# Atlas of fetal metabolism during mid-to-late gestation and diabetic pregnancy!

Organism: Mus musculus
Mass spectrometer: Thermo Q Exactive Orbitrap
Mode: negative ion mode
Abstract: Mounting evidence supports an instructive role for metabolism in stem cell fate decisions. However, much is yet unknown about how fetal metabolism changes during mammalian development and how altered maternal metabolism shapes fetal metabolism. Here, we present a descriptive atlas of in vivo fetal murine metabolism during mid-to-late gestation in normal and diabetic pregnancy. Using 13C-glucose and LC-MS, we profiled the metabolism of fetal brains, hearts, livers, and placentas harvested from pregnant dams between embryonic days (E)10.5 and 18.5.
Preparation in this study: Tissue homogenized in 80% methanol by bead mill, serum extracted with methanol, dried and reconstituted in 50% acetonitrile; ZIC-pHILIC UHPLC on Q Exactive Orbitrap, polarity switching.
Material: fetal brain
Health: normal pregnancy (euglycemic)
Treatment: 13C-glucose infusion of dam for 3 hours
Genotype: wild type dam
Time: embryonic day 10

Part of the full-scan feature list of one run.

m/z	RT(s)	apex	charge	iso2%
184.9892	1275	2.6e4	-	-
182.9356	1282	8.6e4	-	-
251.9467	1282	3.1e4	-	-
76.9900	1282	1.1e4	-	-
183.0277	1286	7.4e4	-	-
154.9585	1286	7.3e4	-	-
232.9489	1286	2.7e4	-	-
95.0038	1286	1.7e4	-	-
182.9305	1290	4.3e4	-	-
322.8616	1290	1.1e4	-	-
328.8873	1293	1.9e4	-	-
184.9515	1293	1.8e4	-	-
182.9877	1296	6.8e4	-	-
228.9270	1296	1.5e4	-	-
232.9365	1296	1.4e4	-	-
192.9748	1300	1.6e4	-	-
152.9257	1304	1.6e4	-	-
75.9932	1307	1.0e4	-	-
183.0296	1311	8.1e4	-	-
198.9486	1318	2.2e4	-	-
166.1097	1318	1.1e4	-	-
154.9710	1328	4.8e4	-	-
212.9496	1328	2.1e4	-	-
370.8925	1328	1.4e4	-	-
268.9198	1328	1.4e4	-	-
174.9401	1328	1.1e4	-	-
168.9600	1331	5.4e4	-	-
176.9349	1331	3.7e4	-	-
348.8607	1331	1.9e4	-	-
184.9515	1331	1.8e4	-	-
208.9528	1331	1.2e4	-	-
240.0218	1335	1.2e4	-	-
182.9987	1338	1.6e4	-	-
74.9924	1342	6.1e4	-	-
182.9383	1342	6.1e4	-	-
184.9351	1342	1.9e4	-	-
152.9700	1342	1.1e4	-	-
182.9879	1345	6.6e4	-	-
272.9160	1345	1.3e4	-	-
245.9770	1345	1.0e4	-	-
243.9800	1349	3.2e4	-	-
152.9823	1349	2.8e4	-	-
112.9346	1349	2.0e4	-	-
372.9141	1349	1.4e4	-	-
179.0550	1352	5.3e4	1	-
83.0237	1352	2.1e4	-	-
136.0503	1352	2.0e4	-	-
113.0343	1352	1.5e4	-	-
90.9700	1356	2.7e5	-	-
134.9598	1356	6.1e4	-	-
148.9606	1356	3.4e4	-	-
190.9178	1356	2.6e4	-	-
214.9329	1356	2.1e4	-	-
156.9419	1359	2.7e5	-	-
222.9143	1359	1.4e5	-	-
140.9643	1359	1.3e5	-	-
114.9503	1359	5.7e4	-	-
256.8902	1359	3.4e4	-	-
268.0708	1359	2.4e4	-	-
158.9748	1359	2.1e4	-	-
188.9535	1359	2.1e4	-	-
305.9939	1359	1.9e4	-	-
132.9830	1359	1.8e4	-	-
125.0343	1359	1.7e4	-	-
150.9368	1359	1.6e4	-	-
172.9755	1359	1.5e4	-	-
284.0482	1359	1.4e4	-	-
168.9477	1359	1.4e4	-	-
346.8763	1359	1.1e4	-	-
183.0273	1363	7.0e4	-	-
106.0397	1363	4.5e4	-	-
109.0394	1363	4.0e4	-	-
262.9077	1363	3.2e4	-	-
184.9519	1363	1.9e4	-	-
121.0394	1363	1.7e4	-	-
290.0164	1363	1.4e4	-	-
134.0347	1363	1.3e4	-	-
148.0505	1363	1.2e4	-	-
122.0346	1363	1.2e4	-	-
182.8956	1366	6.9e4	-	-
94.9687	1366	1.9e4	-	-
166.0606	1366	1.2e4	-	-
116.9272	1369	2.1e5	-	-
332.8957	1369	4.6e4	-	-
272.0183	1369	2.7e4	-	-
377.9822	1369	1.8e4	-	-
520.8090	1369	1.4e4	-	-
311.2950	1369	1.3e4	-	-
447.9952	1369	1.0e4	-	-
328.9244	1373	2.1e5	1	11
325.1836	1373	1.9e5	1	6
194.9049	1373	1.7e5	-	-
314.8855	1373	1.0e5	-	-
339.1992	1373	4.4e4	-	-
195.9049	1373	2.7e4	-	-
117.9273	1373	2.1e4	-	-
253.1441	1373	1.7e4	-	-
207.1381	1373	1.5e4	-	-
234.1493	1373	1.4e4	-	-
436.8262	1373	1.4e4	-	-
308.0570	1373	1.3e4	-	-
354.9032	1373	1.2e4	-	-
525.9720	1373	1.1e4	-	-
436.8694	1373	1.1e4	-	-
318.9037	1373	1.1e4	-	-
257.2389	1373	1.0e4	-	-
311.1682	1376	2.1e5	1	5
235.1207	1376	9.2e4	1	-
297.1524	1376	8.7e4	1	-
292.1915	1376	6.6e4	1	-
392.8627	1376	5.5e4	1	-
414.8444	1376	4.8e4	1	-
312.0107	1376	4.5e4	-	-
265.1475	1376	4.1e4	-	-
221.1539	1376	3.5e4	-	-
490.8730	1376	3.3e4	-	-
276.1964	1376	2.5e4	-	-
492.8709	1376	2.1e4	-	-
277.1839	1376	1.9e4	-	-
291.1997	1376	1.9e4	-	-
156.9538	1376	1.8e4	-	-
488.8764	1376	1.7e4	-	-
148.9512	1376	1.6e4	-	-
498.8276	1376	1.4e4	-	-
430.8720	1376	1.2e4	-	-
172.9916	1376	1.1e4	-	-
110.9987	1376	1.1e4	-	-
272.9216	1376	1.1e4	-	-
114.9328	1376	1.1e4	-	-
195.1017	1376	1.1e4	-	-
406.9016	1379	1.8e5	1	11
232.9240	1379	1.3e5	-	-
154.9461	1379	1.2e5	-	-
173.9564	1379	9.8e4	1	-
174.9536	1379	7.4e4	-	-
189.1306	1379	5.2e4	-	-
134.9718	1379	4.4e4	-	-
272.8828	1379	2.7e4	-	-
310.9016	1379	2.5e4	-	-
485.1328	1379	2.4e4	-	-
207.0111	1379	2.3e4	-	-
247.1810	1379	2.0e4	-	-
278.1868	1379	1.9e4	-	-
499.1482	1379	1.8e4	-	-
235.1331	1379	1.7e4	-	-
388.8911	1379	1.4e4	-	-
226.1804	1379	1.4e4	-	-
361.2593	1379	1.3e4	-	-
236.1649	1379	1.3e4	-	-
292.8908	1379	1.2e4	-	-
235.1809	1383	9.1e4	1	-
205.1588	1383	4.0e4	-	-
208.9337	1383	3.7e4	-	-
182.9301	1383	3.7e4	-	-
194.9391	1383	3.4e4	-	-
233.9236	1383	2.1e4	-	-
182.9465	1383	2.0e4	-	-
165.9966	1383	2.0e4	-	-
133.0645	1383	2.0e4	-	-
160.0754	1383	1.7e4	-	-
176.8423	1383	1.5e4	-	-
248.1650	1383	1.5e4	-	-
94.9820	1383	1.4e4	-	-
234.9207	1383	1.2e4	-	-
155.9457	1383	1.1e4	-	-
235.9528	1386	5.8e4	-	-
114.9348	1386	4.1e4	-	-
94.9549	1386	3.1e4	-	-
191.0185	1386	3.0e4	-	-
182.9979	1386	2.5e4	-	-
484.8783	1386	2.0e4	-	-
233.1902	1386	1.8e4	-	-
313.9304	1386	1.6e4	-	-
127.9468	1386	1.6e4	-	-
94.9759	1386	1.5e4	-	-
174.9459	1386	1.5e4	-	-
219.1389	1386	1.4e4	-	-
210.9308	1386	1.4e4	-	-
107.9327	1386	1.2e4	-	-
219.2101	1386	1.1e4	-	-
411.0889	1389	6.6e4	1	-
248.9726	1389	4.3e4	-	-
158.9105	1389	2.9e4	-	-
160.9103	1389	2.6e4	-	-
123.9007	1389	2.6e4	-	-
105.9346	1389	2.4e4	-	-
167.1178	1389	2.1e4	-	-
163.1115	1389	1.7e4	-	-
166.0778	1389	1.5e4	-	-
420.8536	1389	1.5e4	-	-
120.0441	1393	3.3e4	-	-
184.9894	1393	3.0e4	-	-
184.9512	1393	2.4e4	-	-
376.8901	1393	1.1e4	-	-
343.0626	1397	3.8e4	-	-
94.9890	1397	2.9e4	-	-
182.9342	1400	7.8e4	-	-
184.9863	1400	3.5e4	-	-
182.9391	1400	2.9e4	-	-
184.9308	1400	2.2e4	-	-
